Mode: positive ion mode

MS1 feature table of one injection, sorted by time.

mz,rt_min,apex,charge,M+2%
293.847,18.12,5.0e1,-,-
145.937,18.12,3.5e1,-,-
363.794,18.13,2.7e1,-,-
410.774,18.13,2.7e1,-,-
111.971,18.14,8.3e1,-,-
140.963,18.14,1.9e1,-,-
139.965,18.15,7.2e1,-,-
234.950,18.16,4.7e1,-,-
115.967,18.16,4.3e1,-,-
310.851,18.17,3.9e1,-,-
408.783,18.17,3.5e1,-,-
244.867,18.17,2.1e1,-,-
185.969,18.17,2.0e1,-,-
142.964,18.18,6.3e1,-,-
149.954,18.18,2.5e1,-,-
310.845,18.19,5.6e1,-,-
186.962,18.19,5.5e1,-,-
287.890,18.19,5.3e1,-,-
414.745,18.19,3.5e1,-,-
131.973,18.19,2.2e1,-,-
143.959,18.22,3.8e1,-,-
234.943,18.23,3.2e1,-,-
415.745,18.23,2.0e1,-,-
159.968,18.24,4.5e1,-,-
338.845,18.24,3.2e1,-,-
408.781,18.25,2.9e1,-,-
140.963,18.27,2.7e1,-,-
334.869,18.27,2.4e1,-,-
142.960,18.28,5.9e1,-,-
310.848,18.29,3.6e1,-,-
145.931,18.30,3.9e1,-,-
293.844,18.31,3.0e1,-,-
338.840,18.32,3.9e1,-,-
287.889,18.33,2.3e1,-,-
241.882,18.33,2.0e1,-,-
143.960,18.38,4.4e1,-,-
154.973,18.38,3.1e1,-,-
117.936,18.39,2.7e1,-,-
112.960,18.40,2.3e1,-,-
246.868,18.47,4.6e1,-,-
408.789,18.47,1.9e1,-,-
112.956,18.49,2.1e1,-,-
135.946,18.50,2.5e1,-,-
114.964,18.54,2.7e1,-,-
246.863,18.55,3.7e1,-,-
159.968,18.58,2.6e1,-,-
128.952,18.59,5.4e1,-,-
145.932,18.59,4.1e1,-,-
263.863,18.60,2.1e1,-,-
118.943,18.60,7.1e1,-,-
414.747,18.65,2.2e1,-,-
338.847,18.65,2.0e1,-,-
246.867,18.66,2.6e1,-,-
186.957,18.68,3.2e1,-,-
107.952,18.69,2.1e1,-,-
146.939,18.70,2.5e1,-,-
258.885,18.72,3.3e1,-,-
128.954,18.78,4.6e1,-,-
145.934,18.81,4.3e1,-,-
186.958,18.82,2.4e1,-,-
145.933,18.92,4.6e1,-,-
135.947,18.92,3.4e1,-,-
142.965,18.92,2.2e1,-,-
139.968,18.92,1.9e1,-,-
186.956,18.93,2.6e1,-,-
143.960,19.03,3.5e1,-,-
258.881,19.07,2.3e1,-,-
117.935,19.10,5.2e1,-,-
145.930,19.14,4.2e1,-,-
186.959,19.16,2.1e1,-,-
146.937,19.19,2.0e1,-,-
258.888,19.19,1.9e1,-,-
135.946,19.20,3.5e1,-,-
142.960,19.25,2.0e1,-,-
146.939,19.28,2.0e1,-,-
186.959,19.33,2.5e1,-,-
163.940,19.37,2.1e1,-,-
146.939,19.37,1.9e1,-,-
